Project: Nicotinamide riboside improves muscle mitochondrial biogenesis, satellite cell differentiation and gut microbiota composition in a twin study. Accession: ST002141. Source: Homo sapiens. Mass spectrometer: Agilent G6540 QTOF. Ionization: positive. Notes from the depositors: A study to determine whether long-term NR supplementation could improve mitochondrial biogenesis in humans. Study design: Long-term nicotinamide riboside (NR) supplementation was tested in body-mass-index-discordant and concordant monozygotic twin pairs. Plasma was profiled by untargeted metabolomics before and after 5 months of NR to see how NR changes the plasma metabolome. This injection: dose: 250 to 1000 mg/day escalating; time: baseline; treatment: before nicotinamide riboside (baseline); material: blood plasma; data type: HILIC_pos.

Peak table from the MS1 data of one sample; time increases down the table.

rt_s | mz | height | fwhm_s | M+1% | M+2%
722 | 123.054 | 4.7e2 | 10 | - | -
722 | 437.371 | 4.5e2 | 4 | - | -
722 | 223.217 | 6.6e2 | 7 | - | -
722 | 732.543 | 4.8e2 | 10 | - | -
722 | 281.247 | 4.5e2 | 7 | - | -
722 | 211.172 | 4.2e2 | 6 | - | -
722 | 746.565 | 3.8e2 | 5 | - | -
722 | 253.184 | 3.7e2 | 5 | - | -
723 | 172.956 | 4.8e2 | 10 | - | -
723 | 703.541 | 4.5e2 | 31 | - | -
723 | 318.025 | 4.4e2 | 10 | - | -
723 | 208.132 | 4.3e2 | 7 | - | -
723 | 200.128 | 3.8e2 | 7 | - | -
724 | 237.232 | 8.1e2 | 26 | - | -
724 | 155.118 | 7.8e2 | 27 | - | -
724 | 197.126 | 4.5e2 | 10 | - | -
724 | 311.185 | 4.1e2 | 8 | - | -
724 | 356.074 | 5.3e2 | 5 | - | -
724 | 252.201 | 4.7e2 | 4 | - | -
724 | 542.428 | 4.0e2 | 4 | - | -
724 | 128.106 | 3.9e2 | 4 | - | -
725 | 283.175 | 5.9e2 | 2 | - | -
725 | 547.400 | 5.4e2 | 10 | - | -
725 | 169.132 | 5.2e2 | 9 | - | -
725 | 206.102 | 3.8e2 | 5 | - | -
725 | 213.196 | 6.4e2 | 10 | - | -
725 | 145.076 | 6.1e2 | 25 | - | -
725 | 167.118 | 5.2e2 | 12 | - | -
725 | 470.392 | 4.6e2 | 9 | - | -
725 | 496.339 | 4.0e2 | 13 | - | -
725 | 364.142 | 3.9e2 | 6 | - | -
726 | 352.319 | 6.4e2 | 22 | - | -
726 | 251.183 | 4.7e2 | 3 | - | -
726 | 313.329 | 4.6e2 | 24 | - | -
726 | 128.143 | 4.3e2 | 5 | - | -
726 | 498.415 | 3.8e2 | 4 | - | -
727 | 378.325 | 1.1e3 | 68 | - | -
727 | 237.232 | 6.8e2 | 12 | - | -
727 | 356.315 | 4.4e2 | 4 | - | -
727 | 382.314 | 4.1e2 | 5 | - | -
728 | 213.143 | 7.4e2 | 21 | - | -
728 | 245.194 | 6.6e2 | 33 | - | -
728 | 167.154 | 5.0e2 | 12 | - | -
728 | 484.406 | 4.9e2 | 6 | - | -
728 | 250.180 | 4.3e2 | 10 | - | -
728 | 211.089 | 4.3e2 | 4 | - | -
728 | 283.280 | 4.0e2 | 10 | - | -
728 | 202.180 | 5.8e2 | 10 | - | -
728 | 154.086 | 4.8e2 | 8 | - | -
728 | 227.209 | 4.4e2 | 5 | - | -
728 | 112.038 | 3.7e2 | 4 | - | -
729 | 454.373 | 7.1e2 | 11 | - | -
729 | 422.349 | 6.7e2 | 12 | - | -
729 | 364.307 | 5.4e2 | 12 | - | -
729 | 149.023 | 4.9e2 | 20 | - | -
729 | 294.251 | 4.4e2 | 8 | - | -
730 | 298.049 | 5.0e2 | 7 | - | -
730 | 572.447 | 4.5e2 | 8 | - | -
730 | 240.083 | 4.5e2 | 13 | - | -
730 | 392.285 | 4.2e2 | 7 | - | -
730 | 341.357 | 3.8e2 | 6 | - | -
730 | 312.158 | 7.3e2 | 13 | - | -
730 | 408.331 | 5.5e2 | 14 | - | -
730 | 128.107 | 5.0e2 | 7 | - | -
731 | 230.175 | 6.7e2 | 48 | - | -
731 | 128.116 | 5.9e2 | 10 | - | -
731 | 172.096 | 5.4e2 | 9 | - | -
731 | 184.144 | 4.0e2 | 10 | - | -
731 | 138.102 | 6.7e2 | 16 | - | -
731 | 169.086 | 5.8e2 | 12 | - | -
731 | 256.177 | 5.7e2 | 4 | - | -
731 | 211.173 | 4.9e2 | 4 | - | -
731 | 453.347 | 3.8e2 | 6 | - | -
732 | 251.186 | 6.4e2 | 7 | - | -
732 | 196.127 | 5.3e2 | 4 | - | -
733 | 224.129 | 7.0e2 | 15 | - | -
733 | 183.101 | 5.7e2 | 6 | - | -
733 | 182.985 | 5.6e2 | 16 | - | -
733 | 172.168 | 4.8e2 | 6 | - | -
733 | 422.341 | 4.3e2 | 7 | - | -
733 | 337.328 | 7.7e2 | 10 | - | -
733 | 223.218 | 7.1e2 | 7 | - | -
733 | 244.264 | 5.9e2 | 7 | - | -
733 | 147.055 | 5.0e2 | 26 | - | -
733 | 369.349 | 5.0e2 | 5 | - | -
734 | 193.143 | 9.2e2 | 18 | - | -
734 | 176.080 | 4.2e2 | 3 | - | -
734 | 182.963 | 3.8e2 | 9 | - | -
735 | 223.988 | 5.6e2 | 16 | - | -
735 | 131.081 | 4.2e2 | 21 | - | -
735 | 716.551 | 4.2e2 | 27 | - | -
735 | 110.060 | 4.0e2 | 13 | - | -
735 | 628.499 | 1.0e3 | 61 | - | -
735 | 251.156 | 5.9e2 | 7 | - | -
735 | 255.208 | 5.9e2 | 10 | - | -
735 | 142.096 | 4.1e2 | 9 | - | -
735 | 346.134 | 3.8e2 | 4 | - | -
735 | 223.179 | 3.7e2 | 6 | - | -
736 | 277.197 | 8.7e2 | 15 | - | -
736 | 185.127 | 4.3e2 | 19 | - | -
736 | 256.226 | 3.9e2 | 6 | - | -
736 | 322.284 | 8.7e2 | 12 | - | -
736 | 300.206 | 7.5e2 | 4 | - | -
736 | 226.124 | 6.1e2 | 9 | - | -
736 | 211.144 | 5.1e2 | 7 | - | -
736 | 170.128 | 4.9e2 | 2 | - | -
736 | 367.374 | 4.6e2 | 9 | - | -
736 | 370.333 | 3.9e2 | 6 | - | -
736 | 115.086 | 3.9e2 | 5 | - | -
737 | 240.197 | 6.7e2 | 5 | - | -
737 | 283.176 | 6.2e2 | 7 | - | -
737 | 277.201 | 6.1e2 | 12 | - | -
737 | 155.117 | 6.0e2 | 6 | - | -
737 | 392.340 | 5.0e2 | 11 | - | -
737 | 125.071 | 4.3e2 | 8 | - | -
737 | 528.438 | 3.9e2 | 6 | - | -
738 | 123.055 | 6.3e2 | 10 | - | -
738 | 311.186 | 3.8e2 | 11 | - | -
738 | 209.163 | 8.9e2 | 4 | - | -
738 | 392.292 | 5.2e2 | 4 | - | -
738 | 688.513 | 5.1e2 | 7 | - | -
738 | 172.133 | 4.8e2 | 14 | - | -
738 | 211.169 | 4.7e2 | 9 | - | -
739 | 126.110 | 4.8e2 | 16 | - | -
739 | 112.039 | 4.3e2 | 11 | - | -
739 | 143.154 | 3.8e2 | 8 | - | -
739 | 243.135 | 1.1e3 | 13 | - | -
739 | 182.985 | 5.5e2 | 15 | - | -
739 | 327.200 | 4.2e2 | 7 | - | -
739 | 379.323 | 3.8e2 | 4 | - | -
740 | 206.191 | 8.3e2 | 3 | - | -
740 | 440.383 | 7.5e2 | 23 | - | -
740 | 208.135 | 5.6e2 | 12 | - | -
740 | 280.237 | 5.0e2 | 12 | - | -
741 | 230.181 | 5.1e2 | 5 | - | -
741 | 107.071 | 5.0e2 | 4 | - | -
741 | 166.121 | 4.1e2 | 5 | - | -
741 | 397.339 | 3.9e2 | 7 | - | -
741 | 344.224 | 3.8e2 | 4 | - | -
742 | 318.027 | 6.0e2 | 4 | - | -
742 | 484.406 | 5.6e2 | 12 | - | -
742 | 227.211 | 5.2e2 | 10 | - | -
742 | 149.070 | 3.8e2 | 5 | - | -
742 | 295.228 | 4.5e2 | 7 | - | -
743 | 172.096 | 7.7e2 | 4 | - | -
743 | 288.254 | 5.0e2 | 9 | - | -
744 | 262.254 | 9.0e2 | 9 | - | -
744 | 200.199 | 4.8e2 | 6 | - | -
744 | 294.252 | 4.6e2 | 8 | - | -
745 | 196.148 | 4.7e2 | 10 | - | -
746 | 365.344 | 9.3e2 | 18 | - | -
746 | 528.422 | 4.6e2 | 5 | - | -
746 | 250.181 | 3.8e2 | 10 | - | -
747 | 298.310 | 4.2e2 | 5 | - | -
748 | 174.954 | 4.3e2 | 7 | - | -
